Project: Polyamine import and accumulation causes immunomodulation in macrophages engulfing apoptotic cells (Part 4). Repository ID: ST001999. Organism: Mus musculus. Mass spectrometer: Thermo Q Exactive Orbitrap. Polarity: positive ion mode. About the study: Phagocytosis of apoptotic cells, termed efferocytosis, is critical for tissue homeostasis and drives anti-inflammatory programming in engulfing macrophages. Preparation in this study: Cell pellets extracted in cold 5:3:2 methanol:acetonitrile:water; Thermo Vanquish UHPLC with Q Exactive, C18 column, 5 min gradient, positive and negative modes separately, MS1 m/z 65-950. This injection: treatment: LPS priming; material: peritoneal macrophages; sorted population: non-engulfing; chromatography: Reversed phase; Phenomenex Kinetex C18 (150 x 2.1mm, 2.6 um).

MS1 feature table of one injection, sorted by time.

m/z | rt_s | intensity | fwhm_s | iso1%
478.320 | 117 | 1.8e5 | 6 | 43
376.201 | 117 | 1.7e5 | 2 | -
239.163 | 117 | 1.7e5 | 3 | -
510.354 | 117 | 1.4e5 | 3 | 41
197.153 | 117 | 1.2e5 | 6 | -
352.290 | 117 | 1.1e5 | 8 | 60
115.075 | 117 | 7.8e4 | 2 | -
372.237 | 117 | 7.1e4 | 5 | -
392.300 | 117 | 6.9e4 | 4 | -
360.362 | 117 | 6.6e4 | 4 | -
191.128 | 117 | 5.9e4 | 2 | -
806.567 | 117 | 4.9e4 | 5 | -
225.148 | 117 | 8.9e4 | 9 | -
215.164 | 117 | 8.3e4 | 2 | -
179.143 | 117 | 7.2e4 | 3 | -
362.216 | 117 | 5.4e4 | 3 | -
707.540 | 117 | 3.6e4 | 5 | -
271.190 | 117 | 3.5e4 | 3 | -
259.237 | 117 | 6.8e5 | 2 | 15
374.289 | 117 | 9.7e4 | 5 | -
204.138 | 117 | 8.5e4 | 2 | -
202.216 | 117 | 7.2e4 | 2 | -
442.337 | 117 | 6.8e4 | 2 | -
834.597 | 117 | 5.5e4 | 4 | -
74.095 | 117 | 4.6e4 | 3 | -
227.164 | 118 | 6.9e5 | 2 | 18
209.153 | 118 | 2.7e5 | 2 | -
125.096 | 118 | 2.4e5 | 3 | -
784.583 | 118 | 2.0e5 | 8 | -
83.068 | 118 | 1.4e5 | 7 | -
808.583 | 118 | 1.4e5 | 7 | -
746.603 | 118 | 1.3e5 | 6 | -
810.598 | 118 | 1.3e5 | 8 | 67
236.162 | 118 | 1.1e5 | 2 | -
760.581 | 118 | 1.1e5 | 8 | -
119.086 | 118 | 6.9e4 | 3 | -
316.247 | 118 | 6.1e4 | 7 | -
296.258 | 118 | 4.9e4 | 2 | -
156.138 | 118 | 4.9e4 | 2 | -
675.542 | 118 | 4.3e4 | 2 | -
814.630 | 118 | 4.3e4 | 5 | -
327.216 | 118 | 4.3e4 | 3 | -
310.310 | 118 | 4.2e4 | 4 | -
342.263 | 118 | 3.5e4 | 2 | -
748.526 | 118 | 3.0e4 | 5 | -
155.993 | 118 | 2.7e4 | 2 | -
338.341 | 118 | 3.5e5 | 8 | -
295.226 | 118 | 3.3e5 | 2 | 23
782.568 | 118 | 1.5e5 | 7 | 50
322.185 | 118 | 1.1e5 | 2 | -
271.237 | 118 | 6.7e4 | 2 | -
401.340 | 118 | 6.0e4 | 5 | -
277.127 | 118 | 4.7e4 | 1 | -
734.559 | 118 | 4.5e4 | 6 | -
167.993 | 118 | 4.2e4 | 2 | -
179.106 | 118 | 3.0e4 | 1 | -
165.127 | 118 | 3.0e4 | 3 | -
332.278 | 118 | 2.3e4 | 3 | -
331.247 | 118 | 1.1e6 | 2 | 18
376.305 | 118 | 3.4e5 | 2 | 27
83.066 | 118 | 3.0e5 | 9 | -
313.236 | 118 | 1.8e5 | 2 | 29
353.229 | 118 | 1.7e5 | 2 | -
350.216 | 118 | 9.3e4 | 2 | -
288.253 | 118 | 6.1e4 | 2 | -
224.200 | 118 | 4.3e4 | 1 | -
76.041 | 118 | 2.3e4 | 2 | -
348.274 | 119 | 1.8e5 | 2 | -
199.169 | 119 | 3.6e4 | 1 | -
151.148 | 119 | 3.2e4 | 2 | -
780.551 | 119 | 2.7e4 | 2 | -
215.978 | 119 | 2.1e4 | 2 | -
225.196 | 119 | 2.4e5 | 2 | -
163.039 | 119 | 2.3e5 | 2 | -
270.253 | 119 | 1.2e5 | 2 | -
225.184 | 119 | 6.8e4 | 3 | -
195.065 | 119 | 5.5e4 | 2 | -
246.152 | 119 | 5.3e4 | 2 | -
360.237 | 119 | 2.9e4 | 1 | -
344.279 | 119 | 2.5e4 | 2 | -
169.158 | 119 | 2.5e4 | 2 | -
774.599 | 119 | 1.9e4 | 3 | -
149.023 | 119 | 2.0e5 | 2 | -
223.096 | 119 | 1.5e5 | 2 | -
190.049 | 119 | 5.9e4 | 1 | -
190.126 | 119 | 4.4e4 | 1 | -
244.227 | 119 | 3.8e4 | 1 | -
304.299 | 120 | 9.2e4 | 5 | -
272.221 | 120 | 6.2e4 | 2 | -
239.127 | 120 | 6.2e4 | 2 | -
163.075 | 120 | 5.8e4 | 3 | -
269.210 | 120 | 3.2e4 | 5 | -
836.613 | 120 | 3.0e4 | 3 | -
394.242 | 120 | 2.7e4 | 2 | -
284.185 | 120 | 2.5e4 | 2 | -
104.035 | 120 | 2.4e4 | 2 | -
261.109 | 120 | 2.2e4 | 1 | -
273.253 | 120 | 1.1e6 | 2 | 15
211.169 | 120 | 1.1e5 | 3 | -
343.187 | 120 | 8.1e4 | 2 | -
